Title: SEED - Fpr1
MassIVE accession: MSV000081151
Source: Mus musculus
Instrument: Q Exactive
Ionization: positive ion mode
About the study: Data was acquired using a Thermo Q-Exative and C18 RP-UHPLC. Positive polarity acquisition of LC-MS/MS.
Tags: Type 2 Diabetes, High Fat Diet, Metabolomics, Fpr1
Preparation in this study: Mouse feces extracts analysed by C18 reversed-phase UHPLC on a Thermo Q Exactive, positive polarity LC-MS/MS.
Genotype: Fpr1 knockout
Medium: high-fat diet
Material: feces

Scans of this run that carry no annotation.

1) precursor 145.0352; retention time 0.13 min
# mz  norm. int.
56.965  4
84.960  100
97.008  5
102.970  22
120.981  9
121.966  14
122.019  64

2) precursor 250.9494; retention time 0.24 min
# mz  norm. int.
114.893  100
120.003  4
191.077  11
214.007  12

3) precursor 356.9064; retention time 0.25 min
# mz  norm. int.
90.977  100
106.951  98
159.050  5
177.061  16
214.006  7
220.067  42
220.934  71
221.070  7
229.980  9
288.920  23

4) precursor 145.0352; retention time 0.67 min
# mz  norm. int.
56.965  3
72.081  16
84.960  100
97.008  6
102.970  21
112.112  4
120.981  8
121.966  9
122.019  85

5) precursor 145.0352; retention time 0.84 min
# mz  norm. int.
56.965  4
72.081  9
84.960  100
97.008  6
102.970  22
120.981  8
121.966  10
122.019  81

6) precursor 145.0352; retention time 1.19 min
# mz  norm. int.
56.965  4
72.081  5
84.960  100
97.008  7
102.970  23
120.981  8
121.966  10
122.019  85

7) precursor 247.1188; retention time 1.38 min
# mz  norm. int.
64.060  4
84.960  5
124.087  24
175.075  7
224.928  29
232.100  5
237.740  4
247.119  100

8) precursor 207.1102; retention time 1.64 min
# mz  norm. int.
84.960  100
102.970  15
120.981  4
125.987  16
143.997  38
149.060  9
162.055  4
174.985  5
184.969  50
207.111  8

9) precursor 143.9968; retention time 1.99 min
# mz  norm. int.
56.965  4
79.018  16
84.960  100
88.023  8
97.008  3
102.970  22
120.024  9
120.981  8
121.966  5
122.019  24

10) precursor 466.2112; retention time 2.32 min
# mz  norm. int.
60.031  5
84.960  10
151.015  7
178.129  6
425.185  11
443.196  100

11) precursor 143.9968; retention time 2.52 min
# mz  norm. int.
56.965  10
70.013  11
79.018  75
84.960  100
88.023  39
102.970  23
120.024  11
120.981  9
121.966  11
122.019  38

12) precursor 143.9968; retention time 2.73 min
# mz  norm. int.
56.965  10
70.013  19
79.018  100
84.960  93
88.023  50
102.970  19
120.024  11
120.981  8
121.966  11
122.019  39

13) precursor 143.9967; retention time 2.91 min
# mz  norm. int.
56.965  10
70.013  16
79.018  100
84.960  65
88.023  51
102.970  14
120.024  7
120.981  5
121.966  11
122.019  30

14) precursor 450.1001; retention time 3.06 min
# mz  norm. int.
72.081  8
180.102  9
240.054  24
307.128  8
325.140  10
329.116  22
347.127  100
365.137  29
409.075  10
427.083  73

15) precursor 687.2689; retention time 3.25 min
# mz  norm. int.
180.101  12
303.169  6
343.165  100
344.169  6
450.200  5
464.217  23
465.222  17
466.231  13
589.302  41
590.308  5

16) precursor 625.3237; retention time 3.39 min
# mz  norm. int.
110.911  7
140.068  31
325.157  7
343.166  100
344.174  67
428.217  15
437.716  8
500.237  9
501.245  29
625.321  30

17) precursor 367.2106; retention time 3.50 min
# mz  norm. int.
215.179  18
267.174  27
285.184  24
297.184  23
313.180  24
315.196  36
331.190  35
333.205  26
349.202  28
367.209  100

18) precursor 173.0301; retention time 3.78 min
# mz  norm. int.
87.044  11
99.003  9
122.019  62
130.039  5
130.966  7
132.004  21
148.977  11
149.940  6
150.014  100

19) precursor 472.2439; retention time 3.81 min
# mz  norm. int.
124.076  5
168.065  5
180.102  100
181.105  5
303.170  28
345.144  4
346.147  12
347.160  29
472.241  4

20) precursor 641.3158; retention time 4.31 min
# mz  norm. int.
124.076  21
162.092  32
166.087  27
180.102  100
206.081  47
273.159  18
301.154  91
303.169  34
308.114  22
398.208  23

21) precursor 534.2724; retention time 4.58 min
# mz  norm. int.
393.211  8
411.221  26
429.231  56
447.242  100
448.245  12
465.253  68
483.262  19
493.247  28
511.258  96
512.264  13

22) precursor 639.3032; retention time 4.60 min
# mz  norm. int.
140.068  12
166.087  13
209.129  22
301.154  100
302.157  8
355.265  8
413.171  13
429.164  35
431.182  58
516.231  8

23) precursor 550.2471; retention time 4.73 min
# mz  norm. int.
140.068  100
141.072  23
159.117  5
409.183  10
427.193  20
445.203  47
463.217  9
509.219  37

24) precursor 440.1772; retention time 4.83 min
# mz  norm. int.
317.178  44
318.182  4
335.189  100
336.193  11
353.199  16
361.284  7
362.291  4

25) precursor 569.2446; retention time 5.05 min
# mz  norm. int.
61.903  5
91.120  7
103.932  6
140.068  13
453.266  10
471.278  100
472.278  13
489.288  13

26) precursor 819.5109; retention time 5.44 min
# mz  norm. int.
429.239  100
430.241  14
447.243  22
465.253  7

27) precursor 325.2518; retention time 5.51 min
# mz  norm. int.
107.086  8
145.101  22
147.117  65
159.117  8
161.132  8
165.127  8
199.148  9
215.180  8
307.241  27
325.250  100

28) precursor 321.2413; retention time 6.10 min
# mz  norm. int.
60.066  6
69.070  9
81.070  14
95.050  8
109.101  12
119.086  9
131.085  9
265.758  9
303.231  12
321.240  100

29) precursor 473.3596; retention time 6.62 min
# mz  norm. int.
90.977  1
139.024  4
140.068  1
152.032  12
184.003  1
201.007  5
361.278  1
379.304  1
425.751  1
473.361  100

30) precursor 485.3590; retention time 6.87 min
# mz  norm. int.
77.091  2
89.060  11
104.026  2
274.938  3
485.361  100

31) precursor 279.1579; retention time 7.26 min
# mz  norm. int.
57.070  7
80.948  35
81.070  4
90.977  12
95.086  4
107.967  7
149.023  100
150.027  3

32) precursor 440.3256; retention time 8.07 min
# mz  norm. int.
82.945  1
87.044  1
90.977  8
158.034  20
158.964  1
160.049  1
199.073  1
305.283  7
399.210  2
440.326  100

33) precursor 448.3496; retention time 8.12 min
# mz  norm. int.
151.075  100
152.079  16
177.091  7
191.107  41
192.110  10
205.122  13
429.334  5

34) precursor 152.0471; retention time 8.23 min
# mz  norm. int.
88.004  100
89.002  19
97.010  51
98.007  12
100.014  18
111.020  21
115.964  18
133.975  13
138.980  9
152.047  12

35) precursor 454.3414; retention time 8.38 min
# mz  norm. int.
59.910  1
80.948  1
90.976  2
172.049  11
250.210  1
305.280  10
383.345  1
454.341  100

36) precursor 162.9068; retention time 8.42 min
# mz  norm. int.
90.976  33
103.885  15
103.965  17
105.033  100
113.964  32
131.974  21
162.908  22

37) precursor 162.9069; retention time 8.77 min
# mz  norm. int.
51.962  18
63.092  13
90.977  35
105.034  100
116.071  28
122.072  20
125.918  19
162.907  25

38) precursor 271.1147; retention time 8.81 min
# mz  norm. int.
71.086  3
83.097  4
124.087  4
135.003  13
162.998  4
184.889  51
197.772  4
271.115  100

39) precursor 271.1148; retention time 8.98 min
# mz  norm. int.
90.976  4
124.087  4
135.003  18
148.087  3
162.997  5
184.889  68
185.889  7
225.110  6
230.141  6
271.115  100

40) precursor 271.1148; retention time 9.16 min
# mz  norm. int.
135.003  17
162.998  5
184.889  53
185.889  5
271.115  100

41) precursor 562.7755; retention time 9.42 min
# mz  norm. int.
90.977  100
92.884  4
111.147  4
158.964  46
161.082  4
198.831  4
226.952  18
266.763  4
479.505  4
